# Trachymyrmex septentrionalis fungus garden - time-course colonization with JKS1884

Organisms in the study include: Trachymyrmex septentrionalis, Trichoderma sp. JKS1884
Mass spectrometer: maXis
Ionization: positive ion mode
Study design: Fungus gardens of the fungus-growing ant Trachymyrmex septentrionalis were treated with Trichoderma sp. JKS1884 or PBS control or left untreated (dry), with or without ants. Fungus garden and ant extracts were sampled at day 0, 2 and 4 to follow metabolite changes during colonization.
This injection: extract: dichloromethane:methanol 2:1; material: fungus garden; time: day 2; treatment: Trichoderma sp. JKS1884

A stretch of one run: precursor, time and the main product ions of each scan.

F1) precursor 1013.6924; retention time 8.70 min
M/Z          Height
335.2185     0.375
701.4583     0.250
741.4851     0.314
755.4650     0.251
773.4827     0.223
797.4833     0.239
837.5098     0.254
853.5709     0.260
885.5801     0.232
925.6030     1.000
926.6011     0.518
927.6121     0.240
1011.6779    0.269
1013.6815    0.925

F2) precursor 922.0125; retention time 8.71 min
M/Z          Height
149.0606     0.051
163.1531     0.036
187.1439     0.037
259.1993     0.036
277.2191     0.060
415.1731     0.214
416.1777     0.124
471.2372     0.161
472.2472     0.085
527.3013     0.097
528.3005     0.069
563.2236     0.049
581.2177     0.038
922.0105     1.000

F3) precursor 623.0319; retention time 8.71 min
M/Z          Height
289.9417     0.089
331.9522     0.117
351.9597     0.103
393.9695     0.224
413.9771     0.144
415.9723     0.148
455.9861     0.210
457.9829     0.071
475.9951     0.195
477.9880     0.364
540.0057     1.000
541.0090     0.138
558.0175     0.346
623.0316     0.961

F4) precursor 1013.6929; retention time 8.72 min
M/Z          Height
259.1677     0.286
701.4666     0.204
741.4860     0.269
765.4916     0.172
779.4915     0.159
781.4995     0.222
797.5067     0.174
837.5110     0.167
853.5807     0.289
885.5653     0.182
925.6047     1.000
926.6103     0.493
927.6218     0.158
1013.6885    0.746

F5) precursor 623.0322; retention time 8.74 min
M/Z          Height
289.9442     0.076
331.9521     0.119
351.9599     0.068
393.9694     0.266
413.9763     0.145
415.9724     0.122
455.9850     0.211
457.9796     0.061
475.9931     0.212
477.9890     0.431
540.0056     1.000
541.0085     0.112
558.0164     0.319
623.0319     0.844

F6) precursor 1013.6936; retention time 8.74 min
M/Z          Height
335.2185     0.227
571.3520     0.205
589.3713     0.187
685.4610     0.215
701.4625     0.305
739.4867     0.259
741.4827     0.301
797.4835     0.185
853.5801     0.377
867.5889     0.196
885.5717     0.329
925.6069     0.618
926.6146     0.364
1013.6903    1.000

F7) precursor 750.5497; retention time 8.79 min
M/Z          Height
149.1373     0.016
164.0074     0.015
184.0729     0.043
293.2085     0.013
299.1826     0.011
381.2305     0.013
411.2926     0.015
496.3150     0.010
524.3431     0.009
570.5031     0.014
605.5631     0.009
606.5611     0.014
747.5758     0.012
750.5497     1.000

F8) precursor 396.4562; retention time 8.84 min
M/Z          Height
95.0921      0.024
200.2367     0.055
228.2691     0.039
241.1924     0.024
282.3224     0.023
284.3323     0.074
338.3843     0.070
339.3830     0.026
340.3856     0.031
356.3885     0.032
378.3743     0.021
380.4211     0.113
381.4181     0.022
396.4552     1.000

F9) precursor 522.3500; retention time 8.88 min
M/Z          Height
97.1034      0.403
109.1088     0.338
111.1222     0.338
239.2357     0.895
267.2628     0.364
268.2977     0.767
270.3176     0.680
284.3283     0.412
296.3347     1.000
309.1240     0.495
506.5692     0.575
519.2753     0.329
520.5130     0.338
520.5814     0.934

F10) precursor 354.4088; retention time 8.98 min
M/Z          Height
102.0943     0.010
112.0741     0.010
116.1134     0.010
133.1066     0.011
142.1284     0.019
295.1553     0.012
296.3291     0.020
311.3191     0.011
311.3462     0.011
312.3335     0.022
312.3681     0.011
338.3343     0.011
352.3590     0.125
354.4084     1.000

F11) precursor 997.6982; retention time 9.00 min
M/Z          Height
335.2171     0.478
433.2580     0.327
597.3712     0.298
669.3969     0.277
757.4827     0.312
758.4836     0.324
797.5245     0.334
821.5172     0.353
869.6072     0.327
870.5759     0.262
909.6061     1.000
910.6091     0.664
911.6118     0.342
997.6932     0.803

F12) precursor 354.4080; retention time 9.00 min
M/Z          Height
109.1043     0.010
282.2755     0.009
295.3214     0.012
310.3204     0.014
312.3268     0.224
313.3276     0.060
314.3306     0.013
352.3598     0.109
352.3982     0.026
354.4073     1.000

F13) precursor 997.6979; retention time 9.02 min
M/Z          Height
335.2172     0.425
505.2757     0.267
517.3497     0.292
613.3682     0.348
685.4453     0.304
758.4990     0.276
821.5202     0.465
869.5778     0.374
870.5885     0.271
907.5912     0.568
909.6055     0.692
910.6068     0.416
995.6891     0.350
997.6943     1.000

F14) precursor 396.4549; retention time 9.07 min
M/Z          Height
144.1766     0.020
145.1037     0.025
200.2130     0.016
284.3268     0.026
299.1181     0.016
310.1359     0.016
328.3250     0.103
340.4026     0.016
354.3719     0.147
355.3708     0.045
380.4224     0.052
394.3429     0.103
394.4073     0.035
396.4552     1.000

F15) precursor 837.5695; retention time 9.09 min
M/Z          Height
219.1752     0.053
361.2488     0.079
363.2662     0.071
509.3445     0.054
567.4191     1.000
568.4245     0.381
569.4283     0.083
600.4147     0.068
601.4196     0.066
771.5735     0.241
772.5739     0.136
804.5739     0.178
805.5743     0.090
837.5654     0.071

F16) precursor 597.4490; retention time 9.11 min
M/Z          Height
137.0967     0.055
282.2812     0.091
317.2073     0.634
318.2145     0.271
321.2397     0.071
340.3596     0.075
340.3964     0.053
356.3896     0.069
357.3944     0.053
593.6771     0.129
594.6083     0.050
594.6810     0.237
595.6750     0.072
597.4462     1.000

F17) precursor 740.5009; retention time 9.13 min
M/Z          Height
453.1780     0.154
479.2363     0.154
509.2448     0.166
527.2581     0.320
535.2985     0.652
536.2996     0.283
583.3169     0.281
591.3575     1.000
592.3580     0.542
639.3803     0.305
647.4230     0.914
648.4252     0.576
695.4495     0.242
696.4509     0.201

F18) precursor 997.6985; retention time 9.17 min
M/Z          Height
317.2097     0.283
335.2188     0.546
597.3740     0.378
627.3870     0.318
645.3958     0.352
669.3989     0.345
739.4817     0.288
779.5063     0.371
821.5200     0.554
822.5197     0.298
891.5966     0.325
909.6122     1.000
910.6129     0.637
997.6965     0.656

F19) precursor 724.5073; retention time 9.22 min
M/Z          Height
206.1904     0.357
493.2479     0.208
511.2634     0.353
549.3135     0.727
551.3281     0.220
567.3235     0.423
605.3747     0.969
606.3770     0.452
607.3808     0.224
623.3864     0.404
661.4373     1.000
662.4414     0.438
679.4542     0.506
680.4528     0.279

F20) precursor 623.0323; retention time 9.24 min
M/Z          Height
289.9431     0.077
331.9523     0.098
351.9591     0.083
393.9716     0.197
413.9759     0.156
415.9722     0.143
455.9875     0.214
457.9819     0.073
475.9929     0.227
477.9884     0.406
540.0049     1.000
541.0072     0.119
558.0168     0.364
623.0313     0.847

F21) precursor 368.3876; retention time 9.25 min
M/Z          Height
102.0958     0.015
130.1608     0.107
131.1630     0.013
158.1502     0.033
180.1745     0.013
256.2664     0.047
282.3139     0.017
312.3245     0.183
313.3253     0.048
352.3859     0.017
366.3213     0.020
366.3743     0.038
366.4211     0.026
368.3868     1.000

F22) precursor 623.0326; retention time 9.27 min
M/Z          Height
331.9523     0.115
333.9489     0.051
351.9595     0.087
393.9685     0.186
413.9750     0.115
415.9735     0.143
455.9875     0.258
457.9842     0.059
475.9939     0.203
477.9873     0.385
540.0059     0.980
541.0089     0.102
558.0139     0.347
623.0315     1.000

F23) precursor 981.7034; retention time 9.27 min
M/Z          Height
335.2174     0.200
617.4031     0.151
669.4704     0.203
723.4960     0.240
741.4926     0.527
742.4994     0.221
780.5888     0.235
781.5278     0.293
805.5177     0.179
875.6125     0.235
893.6149     1.000
894.6147     0.500
895.6078     0.160
981.7036     0.374

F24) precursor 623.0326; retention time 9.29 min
M/Z          Height
289.9411     0.062
331.9530     0.104
351.9589     0.094
393.9681     0.204
413.9771     0.171
415.9713     0.098
455.9892     0.179
457.9845     0.063
475.9958     0.199
477.9888     0.446
540.0058     1.000
541.0091     0.082
558.0160     0.297
623.0331     0.961

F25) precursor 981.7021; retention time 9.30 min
M/Z          Height
317.2065     0.192
669.4677     0.307
741.4877     0.553
742.4863     0.255
765.4954     0.563
766.4959     0.212
805.5328     0.200
835.5767     0.199
853.5786     0.370
854.5856     0.350
875.6056     0.280
893.6100     1.000
894.6216     0.484
981.7054     0.534

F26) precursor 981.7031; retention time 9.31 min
M/Z          Height
541.3552     0.305
701.4650     0.349
723.4861     0.299
741.4923     0.782
765.4897     0.466
766.4972     0.376
781.5145     0.383
835.5800     0.632
853.5823     1.000
854.5874     0.516
875.6053     0.306
893.6168     0.992
894.6171     0.682
981.7070     0.854

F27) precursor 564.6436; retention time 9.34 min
M/Z          Height
95.0731      0.012
256.2979     0.016
267.2675     0.011
282.2784     0.044
283.2699     0.015
284.3385     0.022
300.3264     0.013
310.3122     0.026
312.3622     0.016
327.3307     0.011
548.5789     0.012
549.5693     0.011
562.6251     0.044
564.6422     1.000

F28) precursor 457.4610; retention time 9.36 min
M/Z          Height
95.0910      0.061
107.0879     0.049
109.1037     0.153
282.3181     0.141
283.3284     0.055
300.3245     1.000
301.3293     0.309
302.3355     0.080
403.4337     0.055

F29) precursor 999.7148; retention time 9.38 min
M/Z          Height
181.0476     0.280
335.2185     0.445
393.1880     0.227
445.2554     0.231
533.3076     0.217
629.3629     0.225
669.3998     0.317
781.4939     0.469
823.5345     0.381
824.5359     0.319
911.6279     1.000
912.6259     0.527
913.6350     0.273
999.7138     0.691

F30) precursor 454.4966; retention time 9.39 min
M/Z          Height
282.3174     0.057
300.3254     1.000
301.3286     0.236
452.5186     0.122

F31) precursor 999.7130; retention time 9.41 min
M/Z          Height
445.2528     0.349
629.3703     0.661
669.3987     0.758
699.4469     0.330
739.4763     0.403
757.4931     0.333
781.4844     0.552
782.5039     0.326
783.5079     0.344
851.5681     0.336
869.5727     0.345
911.6240     1.000
912.6293     0.618
999.7194     0.540

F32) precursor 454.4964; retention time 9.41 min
M/Z          Height
282.3162     0.058
300.3251     1.000
301.3316     0.145
452.5169     0.140

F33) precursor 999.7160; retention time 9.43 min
M/Z          Height
305.1330     0.385
335.2190     0.336
445.2524     0.351
629.3668     0.437
645.3950     0.341
669.3906     0.417
685.4670     0.323
739.4786     0.319
783.5009     0.496
853.5818     0.396
871.5925     0.551
911.6168     0.630
912.6333     0.376
999.7141     1.000

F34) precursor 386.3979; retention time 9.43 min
M/Z          Height
282.3150     0.827
283.3174     0.120
284.3306     1.000
285.3352     0.162
296.3306     0.069
300.3271     0.915
301.3264     0.137
338.3802     0.137
339.3686     0.069
368.3871     0.158
369.3883     0.041

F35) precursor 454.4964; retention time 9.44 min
M/Z          Height
282.3184     0.059
300.3253     1.000
301.3287     0.222
452.5191     0.140

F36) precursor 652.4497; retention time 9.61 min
M/Z          Height
149.1375     0.043
324.2986     0.069
327.0766     0.069
383.1415     0.109
439.2023     0.406
440.2065     0.142
495.2639     1.000
496.2073     0.040
496.2668     0.292
551.3294     0.602
552.3345     0.122
607.3883     0.182
608.3971     0.133
650.4520     0.040

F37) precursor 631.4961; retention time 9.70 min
M/Z          Height
362.1856     0.066
418.2493     0.182
419.2486     0.049
474.3122     1.000
475.3159     0.342
476.3240     0.042
530.3752     0.669
531.3814     0.266
532.3835     0.054
586.4380     0.448
587.4383     0.176
588.4394     0.056

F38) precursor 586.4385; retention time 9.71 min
M/Z          Height
306.1255     0.043
342.2157     0.053
362.1873     0.130
418.2499     0.437
419.2562     0.112
474.3116     1.000
475.3148     0.383
476.3174     0.053
530.3755     0.345
531.3769     0.160
586.4352     0.068

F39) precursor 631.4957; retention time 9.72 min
M/Z          Height
362.1857     0.050
418.2502     0.276
419.2513     0.067
474.3118     1.000
475.3145     0.341
530.3751     0.679
531.3781     0.256
532.3795     0.050
586.4366     0.339
587.4419     0.175

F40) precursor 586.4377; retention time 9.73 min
M/Z          Height
342.2151     0.050
362.1865     0.171
363.1915     0.074
418.2491     0.375
419.2537     0.168
474.3132     1.000
475.3154     0.257
476.3320     0.043
530.3712     0.221
531.3843     0.094
586.4394     0.069

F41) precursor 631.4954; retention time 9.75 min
M/Z          Height
151.1514     0.047
303.0231     0.042
306.1216     0.056
342.2223     0.041
362.1891     0.154
418.2500     0.274
419.2582     0.047
474.3113     1.000
475.3175     0.310
476.3166     0.082
530.3740     0.794
531.3777     0.260
586.4397     0.311
587.4449     0.179

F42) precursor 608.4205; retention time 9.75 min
M/Z          Height
130.0907     0.060
157.1154     0.074
259.1624     0.052
267.2709     0.070
281.3048     0.055
287.1669     0.070
296.3310     0.061
328.3592     0.152
352.3459     0.052
354.4040     0.064
537.3310     0.051
606.5990     0.155
606.6568     1.000
608.4174     0.639

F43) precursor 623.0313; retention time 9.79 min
M/Z          Height
269.9339     0.074
331.9555     0.127
351.9575     0.104
393.9692     0.233
413.9773     0.164
415.9675     0.143
455.9854     0.203
457.9849     0.077
475.9931     0.202
477.9897     0.444
540.0054     1.000
541.0066     0.153
558.0164     0.417
623.0324     0.901

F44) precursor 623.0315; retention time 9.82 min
M/Z          Height
287.9451     0.084
331.9516     0.129
351.9604     0.090
393.9686     0.205
413.9756     0.125
415.9704     0.171
455.9882     0.170
457.9845     0.092
475.9886     0.188
477.9872     0.384
540.0062     1.000
541.0099     0.107
558.0169     0.357
623.0323     0.865

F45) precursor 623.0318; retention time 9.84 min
M/Z          Height
329.9567     0.091
331.9497     0.126
351.9580     0.120
393.9689     0.255
413.9784     0.130
415.9732     0.164
455.9849     0.210
475.9908     0.143
477.9936     0.372
540.0058     1.000
541.0128     0.117
558.0201     0.300
620.7044     0.088
623.0323     0.953

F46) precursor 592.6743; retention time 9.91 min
M/Z          Height
125.0603     0.009
272.2915     0.014
284.3305     0.040
286.2875     0.009
310.3068     0.033
338.3698     0.019
340.3920     0.027
356.3915     0.086
357.3853     0.014
537.6212     0.009
577.6061     0.012
589.4227     0.018
590.6619     0.054
592.6738     1.000

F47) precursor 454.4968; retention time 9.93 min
M/Z          Height
282.3109     0.067
300.3255     1.000
301.3310     0.173
452.5190     0.134

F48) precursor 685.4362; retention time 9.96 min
M/Z          Height
119.0885     0.028
203.1004     0.029
252.2671     0.029
332.2080     0.026
423.2056     0.025
441.2102     0.028
473.3245     0.029
616.4772     0.024
616.5154     0.025
629.3813     0.172
630.3813     0.038
631.3624     0.040
683.5475     0.041
685.4321     1.000

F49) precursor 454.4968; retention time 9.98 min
M/Z          Height
282.3148     0.063
300.3253     1.000
301.3280     0.199
452.5176     0.121

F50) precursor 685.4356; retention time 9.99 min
M/Z          Height
135.1184     0.064
152.0737     0.044
282.2737     0.043
315.1894     0.056
329.2059     0.041
485.3527     0.045
573.2943     0.087
629.3668     0.283
630.3574     0.055
630.4025     0.085
631.3753     0.046
648.6593     0.043
665.9526     0.051
685.4332     1.000

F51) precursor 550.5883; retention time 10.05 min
M/Z          Height
239.2361     0.031
267.2693     0.118
268.2711     0.106
270.3184     0.029
284.3302     0.057
296.3323     0.316
297.3303     0.040
298.3067     0.029
300.3221     0.086
356.3861     0.065
534.5450     0.036
534.5784     0.031
548.6184     0.070
550.5896     1.000

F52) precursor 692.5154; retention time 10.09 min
M/Z          Height
479.2665     0.080
480.2671     0.048
535.3337     1.000
536.3331     0.411
537.3167     0.088
591.3329     0.045
591.3961     0.632
592.3988     0.307
593.3991     0.098
647.4601     0.418
648.4604     0.113
649.4445     0.078

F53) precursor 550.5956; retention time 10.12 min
M/Z          Height
215.1022     0.044
267.2684     0.176
268.2729     0.063
282.3114     0.047
284.3252     0.102
296.3276     0.269
297.3260     0.060
298.3444     0.121
326.3956     0.037
327.3619     0.041
356.3848     0.124
357.3901     0.039
548.6132     0.074
550.5922     1.000

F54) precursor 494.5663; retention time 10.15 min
M/Z          Height
107.0792     0.070
226.8957     0.050
268.3016     0.055
270.2777     0.057
278.0870     0.058
284.3312     0.055
300.3228     0.072
316.7796     0.077
326.8104     0.052
336.7932     0.071
338.3744     0.063
338.7999     0.056
381.8134     0.055
494.5622     1.000

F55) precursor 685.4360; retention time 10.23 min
M/Z          Height
685.4354     1.000

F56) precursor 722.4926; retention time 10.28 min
M/Z          Height
439.2022     0.183
440.2044     0.048
495.2652     0.918
496.2676     0.270
497.2710     0.044
551.3282     0.835
552.3307     0.288
553.3348     0.077
607.3904     0.618
608.3953     0.245
663.4525     0.319
664.4586     0.145
685.4350     1.000
686.4390     0.058

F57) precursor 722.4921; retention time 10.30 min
M/Z          Height
439.2021     0.125
495.2644     0.700
496.2678     0.208
497.2712     0.046
551.3268     0.719
552.3312     0.256
553.3334     0.051
607.3887     0.522
608.3940     0.171
609.4014     0.043
663.4523     0.234
664.4545     0.128
685.4334     1.000
686.4388     0.073

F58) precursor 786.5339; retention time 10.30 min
M/Z          Height
124.0894     1.000
125.0858     0.147
495.2654     0.186
496.2701     0.065
551.3271     0.173
552.3297     0.077
607.3917     0.189
608.3964     0.077
663.4490     0.072
664.4570     0.045

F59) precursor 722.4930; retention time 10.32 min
M/Z          Height
439.1990     0.090
495.2639     0.489
496.2659     0.140
551.3279     0.459
552.3286     0.147
607.3904     0.286
608.3946     0.106
663.4550     0.127
664.4536     0.066
685.4355     1.000
686.4379     0.060

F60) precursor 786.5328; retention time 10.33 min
M/Z          Height
123.0942     0.117
124.0892     1.000
125.0871     0.105
495.2633     0.108
551.3245     0.129
607.3863     0.137
608.3861     0.044
663.4422     0.063
